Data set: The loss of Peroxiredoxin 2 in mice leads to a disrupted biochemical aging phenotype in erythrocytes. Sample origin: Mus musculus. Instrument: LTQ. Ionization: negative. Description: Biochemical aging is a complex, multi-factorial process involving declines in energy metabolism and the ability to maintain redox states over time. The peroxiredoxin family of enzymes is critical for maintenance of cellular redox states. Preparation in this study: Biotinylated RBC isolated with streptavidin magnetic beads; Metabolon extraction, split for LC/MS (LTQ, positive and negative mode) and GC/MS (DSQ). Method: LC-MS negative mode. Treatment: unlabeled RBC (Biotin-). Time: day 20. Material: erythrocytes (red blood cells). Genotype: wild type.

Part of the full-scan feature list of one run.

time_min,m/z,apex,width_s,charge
5.62,670.2,1.1e4,3,-
5.62,177.2,9.9e3,4,-
5.62,478.3,8.2e3,2,-
5.62,466.5,7.3e3,3,-
5.62,599.5,7.1e3,3,-
5.62,168.2,6.4e3,5,-
5.62,529.2,5.9e3,3,-
5.63,327.3,1.4e4,5,-
5.63,484.3,1.3e4,3,-
5.63,615.6,1.3e4,3,-
5.63,440.3,1.1e4,2,-
5.63,526.5,1.0e4,2,-
5.63,408.0,9.1e3,6,-
5.63,216.9,8.1e3,2,-
5.63,771.5,8.0e3,2,-
5.63,201.2,7.8e3,12,-
5.63,294.3,7.5e3,6,-
5.63,752.6,7.4e3,3,-
5.63,139.2,7.4e3,3,-
5.63,191.3,6.7e3,12,-
5.63,905.1,4.4e3,3,-
5.63,280.3,4.3e3,7,-
5.63,128.2,4.2e3,6,-
5.63,250.3,1.4e4,4,-
5.63,442.4,1.0e4,6,-
5.63,138.2,9.0e3,4,-
5.63,589.2,8.0e3,3,-
5.63,226.1,7.7e3,4,-
5.63,540.2,6.9e3,4,-
5.63,780.5,6.1e3,5,-
5.63,126.0,5.3e3,6,-
5.63,541.9,3.0e3,4,-
5.64,651.5,1.1e4,4,-
5.64,225.2,9.4e3,2,-
5.64,816.4,8.3e3,2,-
5.64,479.4,8.2e3,5,-
5.64,491.4,7.7e3,3,-
5.64,170.3,7.2e3,4,-
5.64,814.2,6.7e3,5,-
5.64,360.4,5.8e3,7,-
5.64,906.8,5.7e3,3,-
5.64,687.4,5.6e3,3,-
5.64,681.2,4.8e3,4,-
5.64,478.7,1.4e4,3,-
5.64,822.3,9.8e3,4,-
5.64,438.4,7.9e3,6,-
5.64,206.3,7.3e3,2,-
5.64,236.0,6.7e3,3,-
5.64,594.8,6.2e3,4,-
5.64,433.5,4.8e3,4,-
5.65,449.4,8.2e3,2,1
5.65,374.0,8.2e3,3,-
5.65,221.3,7.8e3,7,-
5.65,584.5,7.1e3,2,-
5.65,902.9,7.1e3,4,-
5.65,511.9,5.9e3,3,-
5.65,708.3,5.4e3,6,-
5.65,691.8,4.6e3,5,-
5.65,729.9,3.8e3,3,-
5.65,690.9,3.5e3,3,-
5.65,654.1,3.5e3,2,-
5.66,647.3,1.3e4,5,-
5.66,773.6,1.2e4,2,-
5.66,613.0,8.1e3,2,-
5.66,837.1,7.5e3,3,-
5.66,904.2,6.9e3,1,-
5.66,618.5,6.9e3,4,-
5.66,359.0,5.8e3,4,-
5.66,510.9,5.0e3,4,-
5.66,623.7,4.7e3,2,-
5.66,545.7,3.4e3,4,-
5.66,771.7,3.3e3,4,-
5.67,215.3,1.0e4,4,-
5.67,371.4,1.0e4,2,-
5.67,731.5,9.5e3,5,-
5.67,144.3,9.2e3,2,-
5.67,474.4,8.4e3,5,-
5.67,419.4,7.7e3,3,-
5.67,267.3,5.8e3,11,-
5.67,389.3,5.8e3,3,-
5.67,555.6,5.2e3,6,-
5.67,430.3,3.9e3,4,-
5.67,605.5,3.1e3,4,-
5.67,353.4,1.2e4,3,-
5.67,570.1,7.7e3,5,-
5.67,410.6,6.3e3,4,-
5.67,210.2,5.8e3,4,-
5.67,692.6,5.4e3,2,-
5.67,467.4,4.9e3,4,-
5.67,818.6,4.4e3,3,-
5.68,343.2,8.1e3,6,-
5.68,888.3,8.1e3,5,-
5.68,422.7,6.3e3,3,-
5.68,132.1,5.8e3,5,-
5.68,374.5,5.7e3,4,-
5.68,710.1,5.7e3,3,-
5.68,386.2,5.4e3,3,-
5.68,886.0,5.4e3,2,-
5.68,737.7,5.2e3,5,-
5.68,203.2,4.5e3,10,-
5.68,725.0,3.8e3,6,-
5.68,465.9,3.7e3,3,-
5.68,734.6,3.5e3,3,-
5.69,526.4,1.2e4,2,-
5.69,441.5,1.0e4,2,-
5.69,709.1,6.1e3,4,-
5.69,388.7,6.0e3,4,-
5.69,823.5,4.2e3,4,-
5.69,258.3,4.1e3,4,-
5.69,631.7,3.9e3,3,-
5.69,436.0,2.9e3,3,-
5.69,905.9,2.5e3,5,-
5.69,821.2,1.3e4,4,-
5.69,359.4,1.3e4,3,-
5.69,495.3,8.1e3,5,-
5.69,354.7,7.9e3,6,-
5.69,413.3,7.5e3,4,-
5.69,690.6,6.6e3,4,-
5.69,676.6,4.5e3,7,-
5.69,544.4,4.2e3,4,-
5.69,408.3,4.0e3,3,-
5.69,355.5,3.9e3,2,-
5.69,535.6,3.8e3,3,-
5.69,458.5,3.7e3,3,-
5.69,226.4,3.5e3,5,-
5.70,843.2,1.1e4,9,-
5.70,379.4,1.1e4,2,-
5.70,527.5,1.0e4,4,-
5.70,369.3,8.4e3,5,-
5.70,160.2,5.8e3,4,-
5.70,836.6,5.6e3,4,-
5.70,425.4,4.9e3,8,-
5.70,244.1,4.6e3,5,-
5.70,323.3,3.7e3,25,-
5.70,596.2,3.6e3,3,-
5.70,456.4,3.5e3,7,-
5.70,361.4,3.1e3,7,-
5.70,268.3,2.4e3,4,-
5.70,655.7,2.3e3,4,-
5.70,308.4,2.2e3,3,-
5.70,733.6,1.8e3,2,-
5.70,886.6,1.0e4,14,-
5.70,222.2,9.2e3,6,-
5.70,653.5,7.9e3,4,-
5.70,721.6,7.3e3,4,-
5.70,114.2,6.9e3,13,-
5.70,592.7,6.0e3,2,-
5.70,295.3,5.7e3,19,-
5.70,223.3,4.3e3,5,-
5.70,675.6,3.9e3,4,-
5.70,202.3,3.6e3,12,-
5.70,263.2,3.5e3,5,-
5.71,750.4,5.8e3,9,-
5.71,465.0,5.7e3,9,-
5.71,209.1,5.6e3,15,-
5.71,483.0,5.3e3,2,-
5.71,264.3,4.1e3,6,-
5.71,879.9,2.1e3,2,-
5.72,518.5,1.3e4,35,-
5.72,249.3,7.3e3,5,-
5.72,398.6,7.2e3,6,-
5.72,457.5,5.9e3,3,-
5.72,661.7,5.3e3,7,-
5.72,275.1,4.7e3,11,-
5.72,680.8,4.6e3,4,-
5.72,682.9,4.5e3,3,-
5.72,681.8,4.4e3,3,-
5.72,585.7,3.4e3,5,-
5.72,426.5,3.2e3,4,-
5.72,573.7,3.0e3,4,-
5.72,899.0,2.9e3,2,-
5.72,768.4,2.9e3,4,-
5.73,187.2,1.3e4,7,-
5.73,423.4,1.3e4,11,-
5.73,692.5,7.6e3,3,-
5.73,471.4,5.1e3,5,-
5.73,370.3,5.0e3,3,-
5.73,724.2,4.8e3,3,-
5.73,156.3,4.8e3,5,-
5.73,864.2,4.7e3,7,-
5.73,702.6,4.2e3,8,-
5.73,819.7,1.1e4,3,-
5.73,229.1,1.1e4,11,-
5.73,664.6,7.9e3,3,-
5.73,884.0,7.6e3,3,-
5.73,507.0,6.5e3,3,-
5.73,606.6,4.8e3,11,-
5.73,501.1,3.6e3,3,-
5.73,276.4,3.4e3,4,-
5.73,260.3,3.4e3,3,-
5.74,887.2,1.2e4,10,1
5.74,480.5,9.1e3,3,-
5.74,885.9,8.8e3,7,-
5.74,694.9,8.6e3,4,-
5.74,645.7,8.6e3,10,-
5.74,568.0,5.3e3,2,-
5.74,429.1,4.4e3,4,-
5.74,193.1,4.1e3,6,-
5.74,849.1,3.9e3,6,-
5.74,462.5,3.7e3,5,-
5.74,735.0,3.4e3,5,-
5.74,546.4,2.3e3,3,-
5.75,519.5,9.0e3,13,-
5.75,352.7,6.3e3,4,-
5.75,385.4,4.5e3,10,-
5.75,710.5,4.2e3,4,-
5.75,449.5,4.1e3,2,-
5.75,194.2,3.5e3,3,-
5.75,654.9,3.0e3,3,-
5.75,633.9,1.1e4,4,-
5.75,565.6,7.0e3,4,-
5.75,363.4,6.7e3,5,-
5.75,691.3,6.5e3,5,-
5.75,375.3,5.9e3,8,-
5.75,765.0,5.5e3,3,-
5.75,732.7,4.7e3,7,-
5.75,437.4,4.2e3,6,-
5.75,421.3,3.8e3,7,-
5.75,709.8,3.8e3,4,-
5.75,436.5,3.8e3,4,-
5.75,704.6,3.4e3,3,-
5.75,494.5,3.2e3,5,-
5.75,272.4,3.2e3,2,-
5.75,571.4,2.5e3,3,-
5.75,192.3,2.4e3,6,-
5.76,877.6,8.0e3,11,1
5.76,497.4,7.5e3,5,-
5.76,741.5,7.4e3,8,-
5.76,563.7,6.3e3,3,-
5.76,357.3,6.0e3,8,-
5.76,508.0,5.7e3,3,-
5.76,748.5,5.7e3,16,-
5.76,611.1,5.3e3,3,-
5.76,688.1,4.9e3,6,-
5.76,521.8,4.8e3,4,-
5.76,715.3,4.0e3,2,-
5.76,376.3,3.3e3,5,-
5.76,224.2,2.8e3,7,-
5.76,140.3,2.7e3,3,-
5.76,268.3,2.4e3,6,-
5.76,726.4,1.8e3,4,-
5.77,667.6,1.1e4,15,-
5.77,581.1,1.0e4,2,-
5.77,872.9,1.0e4,3,-
5.77,775.4,7.7e3,5,-
5.77,507.6,7.6e3,4,-
5.77,788.7,7.0e3,5,-
5.77,419.3,5.7e3,3,-
5.77,511.4,5.6e3,2,-
5.77,142.4,5.1e3,3,-
5.77,235.3,5.1e3,4,-
5.77,805.2,5.1e3,10,-
5.77,714.3,4.4e3,2,-
5.77,512.6,3.8e3,3,-
5.77,541.5,3.2e3,5,-
5.77,358.3,6.4e3,3,-
5.77,692.9,6.3e3,4,-
5.77,680.6,6.1e3,10,-
5.77,706.1,4.6e3,5,-
5.77,244.2,4.3e3,3,-
5.77,378.7,3.7e3,3,-
5.78,633.2,1.2e4,8,-
5.78,747.5,9.1e3,11,-
5.78,271.3,9.1e3,8,-
5.78,301.2,6.8e3,5,-
5.78,373.5,6.3e3,8,-
5.78,723.6,5.9e3,4,-
5.78,354.4,5.4e3,11,-
5.78,400.9,5.3e3,6,-
5.78,744.5,4.0e3,12,-
5.78,642.5,3.5e3,3,-
5.78,304.5,1.8e3,3,-
5.79,774.8,1.3e4,10,-
5.79,779.1,1.2e4,13,1
5.79,628.4,8.1e3,9,-
5.79,464.3,8.1e3,5,-
5.79,597.4,6.9e3,5,-
5.79,395.5,5.9e3,4,-
5.80,299.3,1.3e4,6,-
5.80,328.7,1.1e4,8,-
5.80,467.4,7.8e3,2,-
5.80,695.7,6.4e3,5,-
5.80,708.5,5.9e3,3,-
5.80,765.3,5.5e3,8,-
5.80,609.4,3.0e3,5,-
5.80,883.4,2.7e3,3,-
5.80,300.3,7.7e3,5,-
5.80,721.4,5.2e3,3,-
5.80,266.2,4.0e3,6,-
5.80,899.7,3.5e3,3,-
5.80,854.7,3.4e3,2,-
5.80,287.3,3.3e3,9,-
5.80,388.4,3.2e3,6,-
5.80,492.4,3.2e3,6,-
5.80,526.9,2.0e3,3,-
5.80,486.5,1.8e3,2,-
5.81,134.3,9.8e3,29,-
5.81,710.2,9.3e3,4,-
5.81,296.5,7.4e3,6,-
5.81,653.7,5.9e3,4,-
5.81,654.4,4.6e3,5,-
5.81,291.3,4.6e3,24,-
5.81,686.3,4.1e3,4,-
5.81,562.6,4.1e3,7,-
5.81,379.2,4.0e3,5,-
5.81,358.7,3.6e3,6,-
5.81,714.8,3.4e3,3,-
5.81,501.5,2.5e3,4,-
5.81,675.1,2.2e3,4,-
5.82,665.9,1.3e4,14,-
5.82,236.2,1.3e4,4,-
5.82,742.6,1.1e4,9,1
5.82,691.3,9.5e3,5,1
5.82,652.1,9.5e3,2,-
5.82,259.0,7.9e3,8,-
5.82,558.4,6.7e3,3,-
5.82,497.1,6.0e3,2,-
5.82,383.4,6.0e3,3,-
5.82,709.4,6.0e3,3,-
5.82,372.3,5.6e3,5,-
5.82,557.3,5.5e3,4,-
5.82,132.2,5.4e3,23,-
5.82,234.3,5.0e3,12,-
5.82,422.6,4.7e3,7,-
5.82,890.4,4.7e3,8,-
5.82,154.2,4.4e3,29,-
5.82,701.6,4.0e3,9,-
5.82,356.8,3.7e3,3,-
5.82,899.4,3.2e3,4,-
5.82,233.3,1.2e4,2,-
5.82,506.6,1.0e4,2,-
5.82,496.3,8.6e3,4,-
5.82,315.4,7.3e3,10,-
5.82,693.7,6.9e3,3,-
5.82,636.3,6.3e3,3,-
5.82,538.5,4.4e3,3,-
5.82,223.1,4.3e3,11,-
5.82,408.4,3.4e3,6,-
5.82,194.2,3.3e3,10,-
5.82,929.5,3.0e3,3,1
5.82,823.3,3.0e3,5,-
5.82,247.2,2.9e3,3,-
5.82,571.0,2.3e3,3,-
5.83,198.2,1.1e4,55,-
5.83,392.9,1.1e4,8,-
5.83,644.7,8.1e3,8,-
5.83,477.6,6.2e3,4,-
5.83,694.9,5.7e3,7,-
5.83,682.7,5.3e3,5,-
5.83,368.7,4.3e3,6,-
5.83,703.0,4.1e3,6,-
5.83,703.7,3.9e3,6,-
5.83,377.3,3.8e3,9,-
5.83,361.4,3.3e3,5,-
5.83,840.9,2.8e3,5,-
5.84,746.4,1.2e4,9,-
5.84,775.8,8.0e3,12,-
5.84,690.3,6.4e3,5,-
5.84,818.3,6.2e3,11,-
5.84,312.3,5.9e3,4,-
5.84,683.9,4.4e3,7,-
5.84,872.2,3.7e3,5,-
5.84,427.0,3.4e3,2,-
5.84,466.6,3.1e3,8,-
5.84,469.2,3.0e3,3,-
5.84,643.1,2.7e3,4,-
5.84,579.3,6.5e3,3,-
5.84,930.0,5.8e3,2,-
5.84,749.5,4.3e3,10,-
5.84,237.2,4.1e3,14,-
5.84,391.1,2.2e3,2,-
5.85,537.6,1.3e4,10,-
5.85,663.7,1.2e4,8,-
5.85,419.5,8.2e3,16,-
5.85,622.7,8.0e3,25,1
5.85,659.7,7.5e3,11,-
5.85,714.3,5.1e3,3,-
5.85,389.2,3.8e3,9,-
5.85,309.4,3.5e3,5,-
5.85,770.8,2.9e3,4,-
5.85,725.0,2.7e3,4,-
5.86,633.9,1.0e4,5,-
5.86,709.1,8.0e3,8,-
5.86,661.8,6.7e3,16,-
5.86,830.3,6.7e3,5,-
5.86,637.7,5.9e3,3,-
5.86,640.7,5.7e3,10,-
5.86,636.8,5.2e3,13,-
5.86,810.4,4.7e3,3,-
5.86,433.3,4.3e3,7,-
5.86,704.6,4.1e3,3,-
5.86,797.5,3.9e3,4,-
5.86,222.2,3.4e3,5,-
5.86,521.5,3.3e3,7,-
5.86,378.3,2.7e3,13,-
5.87,392.5,1.0e4,11,-
5.87,809.0,7.7e3,5,-
5.87,849.3,6.8e3,14,-
5.87,722.3,6.3e3,3,-
5.87,605.9,5.3e3,7,-
